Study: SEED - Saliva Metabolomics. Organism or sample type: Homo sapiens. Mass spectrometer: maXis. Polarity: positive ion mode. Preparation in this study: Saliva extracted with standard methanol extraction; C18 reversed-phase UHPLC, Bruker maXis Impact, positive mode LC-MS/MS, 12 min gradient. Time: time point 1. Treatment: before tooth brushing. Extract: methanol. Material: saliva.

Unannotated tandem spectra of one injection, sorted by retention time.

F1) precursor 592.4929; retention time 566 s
mz 104.1074 abund 5
mz 142.9389 abund 54
mz 144.9391 abund 2
mz 160.9512 abund 3
mz 184.0719 abund 3
mz 195.0972 abund 2
mz 197.0832 abund 2
mz 264.2677 abund 5
mz 447.3802 abund 2
mz 452.4105 abund 2
mz 453.4378 abund 2
mz 511.2845 abund 4
mz 529.2946 abund 2
mz 589.4064 abund 3
mz 589.4675 abund 4
mz 589.5529 abund 3
mz 590.4517 abund 7
mz 592.4915 abund 100

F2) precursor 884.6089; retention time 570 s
mz 184.0735 abund 1
mz 538.5236 abund 1
mz 539.5250 abund 1
mz 884.6084 abund 100

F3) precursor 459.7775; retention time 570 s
mz 97.0309 abund 12
mz 160.9761 abund 11
mz 188.9708 abund 10
mz 200.9693 abund 10
mz 212.0636 abund 8
mz 212.9711 abund 8
mz 214.0403 abund 8
mz 236.9972 abund 8
mz 238.9850 abund 12
mz 252.2708 abund 15
mz 253.2739 abund 8
mz 264.2696 abund 100
mz 265.2747 abund 27
mz 278.9993 abund 14
mz 282.2806 abund 7
mz 339.2071 abund 13
mz 340.2116 abund 17
mz 457.3528 abund 10

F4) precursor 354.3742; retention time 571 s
mz 83.0869 abund 2
mz 102.0922 abund 2
mz 107.0876 abund 1
mz 114.0966 abund 1
mz 116.1061 abund 1
mz 121.1027 abund 1
mz 124.0416 abund 1
mz 125.0005 abund 4
mz 149.1317 abund 1
mz 163.1511 abund 2
mz 184.0749 abund 17
mz 230.1399 abund 2
mz 264.2670 abund 1
mz 284.2958 abund 29
mz 285.2973 abund 6
mz 311.3137 abund 1
mz 352.3556 abund 1
mz 354.3746 abund 100

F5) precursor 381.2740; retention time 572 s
mz 141.0136 abund 4
mz 167.0713 abund 5
mz 193.0844 abund 7
mz 211.0921 abund 4
mz 239.1593 abund 4
mz 280.2956 abund 4
mz 295.2229 abund 54
mz 296.2243 abund 10
mz 297.2330 abund 22
mz 298.2333 abund 6
mz 322.2337 abund 7
mz 323.1532 abund 6
mz 323.2166 abund 100
mz 324.2184 abund 19
mz 325.2162 abund 6
mz 336.2484 abund 6
mz 337.2317 abund 10
mz 364.2429 abund 6

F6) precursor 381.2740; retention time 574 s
mz 113.0182 abund 11
mz 141.0115 abund 9
mz 142.0274 abund 4
mz 153.0502 abund 8
mz 155.0264 abund 7
mz 169.0811 abund 4
mz 211.0889 abund 5
mz 225.1441 abund 5
mz 295.2207 abund 53
mz 296.2241 abund 16
mz 297.2343 abund 18
mz 298.2427 abund 5
mz 323.2159 abund 100
mz 324.2219 abund 16
mz 325.2187 abund 5
mz 326.2141 abund 4
mz 341.2259 abund 4
mz 364.2417 abund 6

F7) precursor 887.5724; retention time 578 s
mz 162.0770 abund 1
mz 264.2682 abund 1
mz 299.2563 abund 1
mz 546.5300 abund 1
mz 725.5153 abund 1
mz 884.6173 abund 1
mz 885.5532 abund 1
mz 887.5726 abund 100

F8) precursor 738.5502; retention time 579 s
mz 184.0729 abund 1
mz 484.3251 abund 1
mz 558.4880 abund 1
mz 738.5503 abund 100

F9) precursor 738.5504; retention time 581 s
mz 120.9673 abund 1
mz 164.0108 abund 2
mz 184.0745 abund 2
mz 377.2709 abund 1
mz 558.4908 abund 2
mz 559.4891 abund 1
mz 576.5085 abund 1
mz 577.5179 abund 1
mz 594.4845 abund 1
mz 595.4735 abund 1
mz 596.4852 abund 1
mz 599.5039 abund 1
mz 603.5353 abund 2
mz 680.4280 abund 1
mz 697.4794 abund 1
mz 735.5046 abund 1
mz 736.5036 abund 1
mz 738.5509 abund 100

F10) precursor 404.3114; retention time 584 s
mz 377.2998 abund 100
mz 378.3040 abund 25
mz 379.3000 abund 7
mz 404.3106 abund 61

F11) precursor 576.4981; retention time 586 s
mz 121.0996 abund 1
mz 138.0564 abund 1
mz 195.1003 abund 1
mz 211.0943 abund 1
mz 262.2556 abund 1
mz 291.2800 abund 1
mz 313.2747 abund 1
mz 321.2407 abund 1
mz 502.4982 abund 1
mz 561.4830 abund 2
mz 562.4818 abund 1
mz 573.4078 abund 1
mz 573.4966 abund 14
mz 573.5720 abund 1
mz 574.4991 abund 9
mz 574.5782 abund 1
mz 574.8091 abund 1
mz 576.4978 abund 100

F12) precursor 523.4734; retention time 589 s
mz 224.2384 abund 7
mz 236.2381 abund 28
mz 250.2545 abund 4
mz 252.2694 abund 22
mz 254.2465 abund 4
mz 264.2699 abund 100
mz 265.2728 abund 16
mz 282.2798 abund 15
mz 283.2831 abund 4
mz 523.4727 abund 3

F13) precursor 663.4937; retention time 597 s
mz 128.0322 abund 4
mz 184.0734 abund 5
mz 311.2951 abund 5
mz 312.3002 abund 1
mz 334.2375 abund 1
mz 348.2535 abund 1
mz 417.2718 abund 1
mz 421.2691 abund 8
mz 422.2747 abund 1
mz 435.2850 abund 8
mz 436.2852 abund 2
mz 558.4482 abund 1
mz 576.4617 abund 13
mz 577.4669 abund 5
mz 601.4965 abund 1
mz 645.4814 abund 4
mz 646.4870 abund 2
mz 663.4932 abund 100

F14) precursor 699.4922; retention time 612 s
mz 109.1025 abund 7
mz 119.0863 abund 31
mz 120.0894 abund 5
mz 184.0740 abund 6
mz 287.1962 abund 8
mz 355.0702 abund 4
mz 395.2704 abund 4
mz 427.2564 abund 20
mz 428.2618 abund 7
mz 457.2639 abund 8
mz 554.4526 abund 6
mz 559.4727 abund 72
mz 560.4756 abund 22
mz 561.4827 abund 5
mz 669.4782 abund 52
mz 670.4823 abund 22
mz 697.5383 abund 4
mz 699.4925 abund 100

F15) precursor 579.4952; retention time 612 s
mz 264.2756 abund 3
mz 282.2813 abund 5
mz 297.2373 abund 10
mz 531.4731 abund 31
mz 532.4745 abund 11
mz 533.4808 abund 4
mz 543.4714 abund 30
mz 544.4742 abund 12
mz 545.4782 abund 6
mz 561.4829 abund 100
mz 562.4849 abund 42
mz 563.4851 abund 12
mz 564.4894 abund 3
mz 577.4502 abund 4
mz 577.4865 abund 5
mz 579.4937 abund 20

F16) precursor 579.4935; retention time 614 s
mz 297.2364 abund 9
mz 531.4725 abund 35
mz 532.4758 abund 14
mz 543.4704 abund 30
mz 544.4761 abund 12
mz 545.4722 abund 4
mz 561.4821 abund 100
mz 562.4847 abund 43
mz 563.4857 abund 11
mz 576.4666 abund 5
mz 577.4724 abund 4
mz 579.4921 abund 14

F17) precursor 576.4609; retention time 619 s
mz 297.2393 abund 5
mz 334.2353 abund 5
mz 531.4706 abund 42
mz 532.4763 abund 8
mz 543.4727 abund 29
mz 544.4758 abund 11
mz 561.4822 abund 98
mz 562.4846 abund 23
mz 576.4600 abund 100

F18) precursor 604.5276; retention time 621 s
mz 137.0606 abund 5
mz 184.0704 abund 7
mz 227.2044 abund 13
mz 263.2408 abund 6
mz 292.2663 abund 5
mz 293.2090 abund 13
mz 323.2545 abund 11
mz 366.2647 abund 5
mz 557.4904 abund 34
mz 558.4977 abund 10
mz 569.4891 abund 20
mz 570.4852 abund 9
mz 587.4980 abund 100
mz 588.5024 abund 41
mz 589.5063 abund 12
mz 601.5267 abund 97
mz 602.5300 abund 47
mz 604.5300 abund 93

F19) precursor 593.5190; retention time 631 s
mz 313.2761 abund 4
mz 339.2905 abund 4
mz 348.2520 abund 8
mz 590.4772 abund 100
mz 591.4806 abund 57
mz 593.5244 abund 4

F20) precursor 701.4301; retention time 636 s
mz 228.1538 abund 4
mz 355.0714 abund 3
mz 497.2760 abund 5
mz 645.3685 abund 100
mz 646.3710 abund 53
mz 647.3676 abund 8
mz 699.5189 abund 10
mz 699.5819 abund 6
mz 701.4224 abund 5

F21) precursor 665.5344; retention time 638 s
mz 211.2100 abund 2
mz 309.2747 abund 2
mz 311.2950 abund 23
mz 312.2979 abund 4
mz 325.2326 abund 5
mz 354.2724 abund 2
mz 355.2805 abund 2
mz 495.2605 abund 2
mz 521.4570 abund 17
mz 522.4623 abund 10
mz 573.4842 abund 2
mz 604.5320 abund 6
mz 605.5304 abund 3
mz 662.5020 abund 5
mz 662.5400 abund 7
mz 662.6512 abund 2
mz 663.4818 abund 9
mz 665.5325 abund 100

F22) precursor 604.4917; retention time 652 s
mz 295.1470 abund 3
mz 319.3088 abund 4
mz 325.1692 abund 3
mz 348.2547 abund 6
mz 362.2664 abund 3
mz 543.5098 abund 3
mz 585.5328 abund 5
mz 587.4913 abund 3
mz 588.5082 abund 3
mz 589.5222 abund 4
mz 601.3117 abund 3
mz 601.4766 abund 13
mz 601.5445 abund 14
mz 602.4897 abund 11
mz 602.5560 abund 9
mz 604.4909 abund 100

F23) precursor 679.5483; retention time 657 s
mz 123.1175 abund 1
mz 264.2651 abund 1
mz 295.2231 abund 1
mz 325.2358 abund 8
mz 339.2908 abund 1
mz 377.3038 abund 1
mz 383.3192 abund 1
mz 523.4658 abund 1
mz 588.4844 abund 1
mz 589.4794 abund 1
mz 676.5179 abund 7
mz 676.6241 abund 1
mz 677.3314 abund 1
mz 677.4379 abund 2
mz 677.5328 abund 22
mz 679.5494 abund 100

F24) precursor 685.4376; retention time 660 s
mz 683.5202 abund 1
mz 685.4365 abund 100

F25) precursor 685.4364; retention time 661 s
mz 685.4368 abund 100

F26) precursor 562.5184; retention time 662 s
mz 211.0873 abund 3
mz 252.2646 abund 3
mz 282.2800 abund 6
mz 284.2964 abund 8
mz 300.2869 abund 3
mz 310.3148 abund 4
mz 548.5407 abund 13
mz 549.5422 abund 3
mz 559.3789 abund 5
mz 559.4272 abund 4
mz 559.5206 abund 6
mz 560.4368 abund 3
mz 560.5165 abund 4
mz 562.5178 abund 100

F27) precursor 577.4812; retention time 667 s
mz 262.2538 abund 31
mz 263.2589 abund 5
mz 264.2706 abund 4
mz 278.2812 abund 7
mz 280.2633 abund 7
mz 297.2359 abund 9
mz 339.2474 abund 5
mz 531.4747 abund 3
mz 533.4937 abund 4
mz 545.5024 abund 6
mz 561.4860 abund 7
mz 561.5359 abund 3
mz 563.4964 abund 7
mz 574.5229 abund 6
mz 575.4146 abund 9
mz 575.5239 abund 5
mz 575.5751 abund 5
mz 577.4793 abund 100

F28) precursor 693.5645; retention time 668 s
mz 83.0874 abund 3
mz 177.0899 abund 3
mz 265.2526 abund 2
mz 311.3013 abund 3
mz 339.2950 abund 8
mz 353.2720 abund 5
mz 367.2871 abund 5
mz 368.2894 abund 3
mz 410.3253 abund 4
mz 550.5203 abund 7
mz 551.5178 abund 3
mz 563.4628 abund 3
mz 603.5370 abund 23
mz 604.5408 abund 5
mz 690.5469 abund 3
mz 691.5003 abund 9
mz 691.5485 abund 9
mz 693.5654 abund 100

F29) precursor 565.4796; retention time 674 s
mz 83.0844 abund 5
mz 181.0932 abund 5
mz 264.2690 abund 10
mz 268.2654 abund 8
mz 268.3019 abund 11
mz 282.2798 abund 30
mz 282.3162 abund 100
mz 283.3172 abund 14
mz 284.2902 abund 9
mz 300.3243 abund 6
mz 310.3103 abund 16
mz 311.3152 abund 6
mz 547.4753 abund 8
mz 550.5558 abund 39
mz 551.5540 abund 12
mz 563.3786 abund 9
mz 563.4675 abund 12
mz 565.4808 abund 51

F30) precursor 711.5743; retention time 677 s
mz 123.0430 abund 3
mz 253.1442 abund 3
mz 577.4830 abund 5
mz 641.5116 abund 5
mz 642.5215 abund 2
mz 650.5653 abund 3
mz 651.5796 abund 3
mz 708.5487 abund 4
mz 709.1606 abund 2
mz 709.4764 abund 2
mz 709.5535 abund 2
mz 711.5754 abund 100
